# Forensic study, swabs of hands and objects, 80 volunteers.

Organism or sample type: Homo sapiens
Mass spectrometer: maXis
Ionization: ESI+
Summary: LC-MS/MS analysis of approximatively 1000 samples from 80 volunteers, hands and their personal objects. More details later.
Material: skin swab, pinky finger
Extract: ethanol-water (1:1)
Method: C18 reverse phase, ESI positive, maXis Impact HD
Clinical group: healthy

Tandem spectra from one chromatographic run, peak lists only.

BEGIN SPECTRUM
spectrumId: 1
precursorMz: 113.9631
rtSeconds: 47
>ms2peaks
85.0672 / 566
88.9535 / 491
97.0668 / 999
113.9625 / 408
END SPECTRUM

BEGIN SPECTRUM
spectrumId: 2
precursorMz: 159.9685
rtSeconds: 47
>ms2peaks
97.0668 / 310
97.1059 / 225
97.9796 / 225
98.9857 / 380
100.0745 / 387
113.0540 / 289
115.0495 / 232
118.0540 / 366
118.9390 / 415
127.0487 / 471
132.0762 / 338
141.0583 / 274
141.0838 / 394
141.1055 / 556
141.9564 / 380
153.9549 / 338
154.0585 / 492
159.9692 / 999
END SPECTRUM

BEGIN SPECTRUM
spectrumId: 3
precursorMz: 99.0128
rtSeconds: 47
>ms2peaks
86.9995 / 762
90.5240 / 999
END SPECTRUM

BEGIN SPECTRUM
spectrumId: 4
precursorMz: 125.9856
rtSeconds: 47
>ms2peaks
79.0184 / 999
84.9570 / 533
107.0836 / 613
109.0598 / 746
110.9738 / 799
115.0239 / 773
END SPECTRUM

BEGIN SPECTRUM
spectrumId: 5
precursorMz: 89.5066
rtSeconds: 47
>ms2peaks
79.0166 / 999
END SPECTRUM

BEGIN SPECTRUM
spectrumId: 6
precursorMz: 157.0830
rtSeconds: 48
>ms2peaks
81.0726 / 94
85.0893 / 110
90.9540 / 121
92.9267 / 143
95.0602 / 45
97.0650 / 123
99.0452 / 178
110.0685 / 155
112.0823 / 96
113.1006 / 106
121.0602 / 63
125.0225 / 112
135.0514 / 100
136.9175 / 96
147.0444 / 90
157.0823 / 999
END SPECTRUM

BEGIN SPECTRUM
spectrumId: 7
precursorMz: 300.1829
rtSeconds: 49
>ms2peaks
104.0630 / 195
120.0800 / 409
121.0875 / 224
157.0812 / 181
166.0846 / 999
167.0957 / 425
168.1317 / 211
198.8480 / 185
215.0231 / 185
217.1140 / 181
230.0848 / 270
236.1110 / 208
247.0117 / 201
259.0235 / 185
260.1060 / 218
280.1169 / 181
281.1359 / 181
282.1367 / 181
END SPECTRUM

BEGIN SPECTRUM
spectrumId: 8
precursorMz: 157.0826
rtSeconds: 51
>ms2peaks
86.0159 / 88
94.0760 / 84
95.0484 / 56
95.0813 / 43
98.0288 / 96
101.0632 / 87
110.0663 / 74
112.0901 / 99
114.0559 / 93
116.0688 / 49
120.0233 / 91
120.0865 / 82
125.0001 / 76
139.0757 / 105
139.1102 / 54
140.9639 / 67
141.0500 / 93
157.0837 / 999
END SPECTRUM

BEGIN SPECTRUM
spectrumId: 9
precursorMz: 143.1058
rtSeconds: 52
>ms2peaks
75.0564 / 312
83.0878 / 87
84.9600 / 257
86.0970 / 280
97.0629 / 192
98.9640 / 202
101.0013 / 302
102.0388 / 275
107.0882 / 325
107.8770 / 261
109.0634 / 270
115.0730 / 225
120.0582 / 270
125.0969 / 229
125.9643 / 165
126.0982 / 202
143.1070 / 999
END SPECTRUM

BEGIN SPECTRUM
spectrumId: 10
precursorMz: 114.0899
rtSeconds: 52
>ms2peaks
85.0599 / 124
96.0783 / 46
110.9753 / 176
114.0902 / 999
END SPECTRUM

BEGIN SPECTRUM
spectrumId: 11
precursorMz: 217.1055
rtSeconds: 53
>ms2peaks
83.0842 / 99
111.0456 / 173
128.9875 / 98
132.1026 / 169
140.0450 / 110
156.1009 / 116
159.1507 / 104
160.9943 / 110
173.0736 / 140
173.1319 / 99
174.1385 / 105
183.0994 / 117
201.1897 / 111
203.0408 / 129
204.0732 / 114
209.0669 / 105
211.9775 / 120
217.1057 / 999
END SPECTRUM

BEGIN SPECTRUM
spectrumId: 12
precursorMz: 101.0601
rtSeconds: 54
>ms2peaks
79.0177 / 999
88.0233 / 868
94.0260 / 153
97.0255 / 467
98.0170 / 481
END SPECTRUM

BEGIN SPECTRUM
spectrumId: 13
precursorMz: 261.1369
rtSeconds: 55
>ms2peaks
95.0853 / 258
132.0978 / 356
143.1080 / 258
152.0567 / 249
168.0620 / 327
168.0826 / 249
171.1219 / 244
209.1219 / 244
215.1207 / 317
216.1296 / 258
227.1600 / 307
228.1047 / 258
237.9483 / 302
242.0070 / 288
243.1557 / 249
244.0934 / 322
245.1218 / 283
261.1342 / 999
END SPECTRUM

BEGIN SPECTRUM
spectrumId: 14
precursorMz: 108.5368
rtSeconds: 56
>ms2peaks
96.8554 / 240
97.5147 / 285
98.0131 / 485
98.5118 / 999
END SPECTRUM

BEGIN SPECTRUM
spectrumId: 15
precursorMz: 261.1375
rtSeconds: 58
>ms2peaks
86.0952 / 604
86.9550 / 625
87.0997 / 593
95.0601 / 677
98.0682 / 552
102.0549 / 625
109.0676 / 572
113.0223 / 635
127.0711 / 583
132.0625 / 729
132.1007 / 583
168.0775 / 583
187.0121 / 604
199.1198 / 708
205.0285 / 625
207.1317 / 552
243.1323 / 999
245.1361 / 905
END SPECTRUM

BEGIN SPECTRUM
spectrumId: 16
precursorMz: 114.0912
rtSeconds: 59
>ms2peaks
83.0841 / 56
104.0141 / 103
114.0925 / 999
END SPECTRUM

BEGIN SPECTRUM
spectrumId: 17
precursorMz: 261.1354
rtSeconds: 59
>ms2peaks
86.0989 / 509
99.0807 / 500
100.0347 / 669
106.0719 / 589
116.0303 / 599
130.0508 / 639
130.0802 / 729
132.1003 / 769
167.0738 / 509
183.1367 / 599
185.0085 / 519
188.0656 / 709
189.0701 / 569
203.0520 / 809
217.0849 / 709
231.0473 / 629
237.0642 / 999
243.1336 / 979
END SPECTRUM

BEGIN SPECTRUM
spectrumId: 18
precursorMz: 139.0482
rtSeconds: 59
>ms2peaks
84.9591 / 353
92.0167 / 216
97.0629 / 181
102.9646 / 159
115.9703 / 146
116.9701 / 162
118.0130 / 242
121.0388 / 344
121.9650 / 156
139.0498 / 999
END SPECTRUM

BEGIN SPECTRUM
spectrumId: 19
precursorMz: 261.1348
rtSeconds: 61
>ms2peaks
120.0777 / 402
126.0914 / 303
132.1004 / 279
134.0481 / 246
149.0443 / 251
151.0679 / 265
156.1455 / 260
157.1008 / 308
161.1076 / 241
167.0814 / 331
172.1061 / 355
173.0492 / 270
185.0895 / 279
188.0764 / 237
243.1388 / 294
244.0211 / 251
245.0998 / 251
261.1317 / 999
END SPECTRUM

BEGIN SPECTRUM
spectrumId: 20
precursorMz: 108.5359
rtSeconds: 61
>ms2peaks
86.0066 / 411
96.0081 / 341
97.5099 / 370
98.5111 / 999
98.6162 / 71
105.6382 / 123
106.5391 / 394
END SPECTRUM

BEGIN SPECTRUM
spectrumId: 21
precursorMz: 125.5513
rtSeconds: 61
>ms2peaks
80.9955 / 583
83.0877 / 791
84.9627 / 638
97.1020 / 388
101.0332 / 985
105.9020 / 402
107.0854 / 832
110.0683 / 777
110.9774 / 957
115.0346 / 999
115.0687 / 305
END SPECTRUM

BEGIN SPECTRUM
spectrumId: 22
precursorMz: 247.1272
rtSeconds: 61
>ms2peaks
112.0816 / 534
118.0842 / 465
124.0417 / 577
132.0988 / 870
137.0289 / 448
153.0190 / 482
155.1659 / 491
166.0859 / 603
194.9675 / 542
198.0159 / 594
201.1247 / 999
203.0321 / 689
204.1300 / 491
205.0425 / 491
219.0540 / 517
229.1490 / 603
229.2137 / 482
245.1807 / 474
END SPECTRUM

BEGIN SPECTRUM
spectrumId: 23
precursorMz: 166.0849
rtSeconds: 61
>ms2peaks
84.9620 / 999
103.0735 / 610
119.0864 / 515
120.0799 / 704
121.0599 / 515
125.9871 / 610
128.9874 / 441
131.0091 / 610
134.0113 / 589
145.0190 / 483
147.0802 / 536
149.0587 / 494
149.9680 / 473
150.0751 / 652
155.0495 / 725
157.0610 / 620
162.0071 / 421
162.9269 / 483
END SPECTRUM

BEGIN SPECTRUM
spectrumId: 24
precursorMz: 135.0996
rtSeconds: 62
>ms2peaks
89.0604 / 510
97.9871 / 634
106.9911 / 541
112.0291 / 500
113.1301 / 531
113.9630 / 614
117.0733 / 250
117.0905 / 791
120.0495 / 385
127.0711 / 999
END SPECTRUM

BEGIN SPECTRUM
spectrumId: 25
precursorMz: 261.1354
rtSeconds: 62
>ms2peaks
121.0950 / 156
122.1012 / 189
126.9165 / 189
129.0688 / 176
132.0970 / 231
133.0466 / 176
141.0583 / 176
145.0000 / 208
189.0619 / 195
203.0266 / 211
214.1363 / 182
227.1659 / 247
228.0266 / 182
242.0657 / 231
243.1325 / 221
243.1742 / 176
244.1548 / 225
261.1331 / 999
END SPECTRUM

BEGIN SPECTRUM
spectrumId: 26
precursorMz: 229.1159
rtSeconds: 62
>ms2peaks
84.0450 / 999
118.0828 / 772
119.0865 / 706
124.0396 / 719
139.0399 / 666
153.1593 / 786
154.0660 / 746
155.1164 / 746
165.1012 / 666
168.0954 / 746
169.0814 / 666
183.1073 / 786
183.1556 / 919
186.9495 / 852
187.9593 / 772
204.9601 / 759
206.0344 / 893
211.1072 / 666
END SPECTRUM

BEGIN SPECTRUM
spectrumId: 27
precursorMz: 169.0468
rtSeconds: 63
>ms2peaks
99.0450 / 282
111.0424 / 205
126.0379 / 282
128.0342 / 96
133.0993 / 287
135.0836 / 258
140.0425 / 124
145.0310 / 272
150.0313 / 291
153.0928 / 229
155.0465 / 354
166.0475 / 134
166.9992 / 177
167.1637 / 139
169.0501 / 999
END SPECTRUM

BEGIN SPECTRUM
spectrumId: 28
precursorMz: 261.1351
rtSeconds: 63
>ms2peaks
119.0865 / 750
129.0710 / 530
133.1039 / 689
142.0919 / 560
171.1074 / 610
189.0755 / 560
205.0340 / 710
209.1534 / 549
211.0090 / 580
219.0570 / 699
224.0635 / 630
243.1211 / 999
243.1555 / 589
244.1110 / 610
245.0999 / 589
245.2244 / 620
257.2345 / 549
257.9716 / 649
END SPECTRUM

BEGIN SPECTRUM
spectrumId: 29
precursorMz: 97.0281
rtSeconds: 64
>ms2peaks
97.0609 / 261
97.0746 / 999
END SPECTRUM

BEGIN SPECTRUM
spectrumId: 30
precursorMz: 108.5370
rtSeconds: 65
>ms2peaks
87.0050 / 317
97.5138 / 248
98.5104 / 999
99.5303 / 168
100.2555 / 118
END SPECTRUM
